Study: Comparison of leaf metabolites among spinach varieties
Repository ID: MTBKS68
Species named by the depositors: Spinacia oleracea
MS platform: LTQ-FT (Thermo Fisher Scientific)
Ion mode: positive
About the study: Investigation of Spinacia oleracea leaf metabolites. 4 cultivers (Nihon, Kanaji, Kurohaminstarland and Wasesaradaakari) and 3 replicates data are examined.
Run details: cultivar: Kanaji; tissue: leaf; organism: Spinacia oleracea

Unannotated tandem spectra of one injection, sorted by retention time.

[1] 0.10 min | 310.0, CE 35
DOMINANT [>60%] at m/z 282.0.
MAJOR [25-60%] at m/z 244.1 246.1 267.9.
MINOR [5-25%] at m/z 202.0 204.0 209.1 245.2 247.0.
TRACE [<5%] at m/z 175.0 177.1 208.1.

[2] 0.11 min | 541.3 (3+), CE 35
DOMINANT [>60%] at m/z 736.5.
MINOR [5-25%] at m/z 491.3 509.6 525.4 679.7.
TRACE [<5%] at m/z 497.7.

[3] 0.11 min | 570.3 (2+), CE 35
DOMINANT [>60%] at m/z 541.5.
MINOR [5-25%] at m/z 483.0 506.0 561.5.
TRACE [<5%] at m/z 491.8 539.4.

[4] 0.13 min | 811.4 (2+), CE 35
DOMINANT [>60%] at m/z 737.0.
MAJOR [25-60%] at m/z 680.1.
MINOR [5-25%] at m/z 666.4 681.0 722.8 728.6 736.4 788.3 788.9 793.6 1066.4 1164.6 1165.6 1222.5.

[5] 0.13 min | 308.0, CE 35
DOMINANT [>60%] at m/z 244.1 280.1.
MAJOR [25-60%] at m/z 202.0 266.0.
MINOR [5-25%] at m/z 175.0 208.2 209.2 245.1.
TRACE [<5%] at m/z 180.2.

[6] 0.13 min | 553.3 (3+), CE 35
DOMINANT [>60%] at m/z 631.9 690.3.
MAJOR [25-60%] at m/z 457.1 481.4 533.8 541.6 575.3 676.3 691.0 702.1.
MINOR [5-25%] at m/z 504.5 542.4 681.7 733.1.

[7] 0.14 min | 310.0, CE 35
DOMINANT [>60%] at m/z 246.0 282.0.
MAJOR [25-60%] at m/z 244.1 268.0.
MINOR [5-25%] at m/z 177.0 202.0 204.1 209.1 247.1.
TRACE [<5%] at m/z 175.2 208.1 240.0.

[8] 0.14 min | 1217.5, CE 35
DOMINANT [>60%] at m/z 971.4.

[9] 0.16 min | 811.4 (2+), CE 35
DOMINANT [>60%] at m/z 736.9.
MAJOR [25-60%] at m/z 680.2.
MINOR [5-25%] at m/z 666.2 681.0 722.8 788.3 793.3 794.2 1164.4 1165.4 1166.6.
TRACE [<5%] at m/z 727.9 789.0 1222.6.

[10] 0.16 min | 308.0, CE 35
DOMINANT [>60%] at m/z 244.0 280.0.
MAJOR [25-60%] at m/z 202.0 265.9.
MINOR [5-25%] at m/z 175.1 208.1 209.2 245.1.

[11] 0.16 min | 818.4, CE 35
DOMINANT [>60%] at m/z 736.4 786.6.
MAJOR [25-60%] at m/z 679.8 777.8.
MINOR [5-25%] at m/z 472.3 665.8 680.5 688.1 722.5 744.2 744.8 778.4 801.0 808.3.

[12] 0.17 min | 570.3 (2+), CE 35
DOMINANT [>60%] at m/z 541.5.
MINOR [5-25%] at m/z 505.8 539.5 561.6.
TRACE [<5%] at m/z 408.4 482.8 491.8.
